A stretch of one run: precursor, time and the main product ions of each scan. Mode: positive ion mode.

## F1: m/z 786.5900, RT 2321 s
124.9993 / 2; 184.0725 / 100; 185.0761 / 22; 186.0769 / 11; 645.4843 / 3

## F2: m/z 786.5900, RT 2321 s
184.0238 / 100; 185.0141 / 25; 186.0185 / 11; 645.5141 / 14; 727.4958 / 3; 743.4818 / 16

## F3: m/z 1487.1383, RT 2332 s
703.5371 / 8; 704.6064 / 4; 705.5930 / 63; 719.6796 / 2; 728.5671 / 3; 729.5776 / 3; 754.5699 / 2; 758.6456 / 3; 767.5978 / 4; 781.9318 / 5; 782.5858 / 100; 783.6131 / 6; 784.5591 / 10; 796.6188 / 8; 885.7571 / 2; 965.6099 / 91; 966.5807 / 5; 967.6653 / 12; 1428.0443 / 3

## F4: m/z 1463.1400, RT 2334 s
704.7278 / 4; 705.5835 / 55; 706.2880 / 2; 719.5791 / 3; 758.5852 / 100; 759.6003 / 6; 772.5940 / 7; 861.5966 / 2; 941.6345 / 93; 942.5907 / 5; 943.6740 / 3

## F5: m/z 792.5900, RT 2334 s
184.0125 / 40; 607.6311 / 3; 649.5403 / 7; 650.5331 / 14; 651.5331 / 100; 652.3541 / 5

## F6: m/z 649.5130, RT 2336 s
145.0540 / 8; 157.0670 / 8; 159.0555 / 10; 169.0368 / 10; 171.0836 / 11; 173.0630 / 8; 181.0794 / 7; 183.0717 / 10; 185.0802 / 9; 197.0813 / 8; 199.0982 / 8; 201.0866 / 9; 211.0862 / 9; 213.1083 / 9; 223.0851 / 8; 239.1404 / 8; 247.1558 / 7; 265.2135 / 27; 321.2438 / 10; 339.2709 / 100; 367.2388 / 15; 593.4383 / 7

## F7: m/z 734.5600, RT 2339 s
184.0287 / 100; 184.9948 / 33; 186.0192 / 12; 350.2379 / 8; 385.3576 / 3

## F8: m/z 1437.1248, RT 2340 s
704.6187 / 3; 705.6139 / 65; 719.6559 / 4; 732.5587 / 98; 733.5911 / 4; 746.6465 / 10; 888.6016 / 2; 915.6365 / 100; 916.5704 / 3; 917.5685 / 2; 1378.1635 / 2

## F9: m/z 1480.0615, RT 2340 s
720.6241 / 54; 721.6105 / 87; 722.5665 / 54; 732.7185 / 6; 733.6118 / 10; 734.6282 / 25; 735.7329 / 17; 736.5748 / 5; 746.6645 / 9; 747.5757 / 16; 748.5438 / 18; 758.6920 / 68; 759.5969 / 100; 760.6187 / 70; 772.6705 / 5; 773.6840 / 19; 774.5884 / 16; 904.7440 / 8; 905.8463 / 7; 941.7074 / 4; 942.7987 / 6; 1421.0704 / 19

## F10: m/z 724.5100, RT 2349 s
267.2579 / 2; 359.2550 / 16; 360.2634 / 31; 361.2631 / 22; 364.2702 / 71; 365.2693 / 100; 366.2809 / 55; 583.5399 / 6; 668.4062 / 9; 706.5433 / 36

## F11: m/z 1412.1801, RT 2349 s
705.6044 / 51; 706.5728 / 100; 707.5701 / 55; 720.6044 / 6; 721.5725 / 2; 888.6533 / 15; 889.6346 / 50; 890.6284 / 45

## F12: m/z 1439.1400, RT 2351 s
705.5897 / 34; 706.5556 / 71; 707.5785 / 49; 720.5337 / 6; 721.5010 / 4; 732.5513 / 75; 733.5519 / 100; 734.5389 / 47; 735.2575 / 2; 746.5488 / 6; 747.5719 / 11; 748.6716 / 5; 889.6503 / 2; 890.7052 / 3; 915.6111 / 33; 916.6029 / 77; 917.6138 / 63; 1379.9001 / 6

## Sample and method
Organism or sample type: Homo sapiens
Instrument: LTQ Orbitrap Velos
Study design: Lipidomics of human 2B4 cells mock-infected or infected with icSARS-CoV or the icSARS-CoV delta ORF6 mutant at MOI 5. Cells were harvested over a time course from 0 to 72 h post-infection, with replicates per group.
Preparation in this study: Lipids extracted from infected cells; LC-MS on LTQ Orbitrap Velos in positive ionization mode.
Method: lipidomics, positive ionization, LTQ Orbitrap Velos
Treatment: icSARS-CoV infection
Strain: 2B4
Material: cells
Time: 72 h post-infection
Dose: MOI 5
Title: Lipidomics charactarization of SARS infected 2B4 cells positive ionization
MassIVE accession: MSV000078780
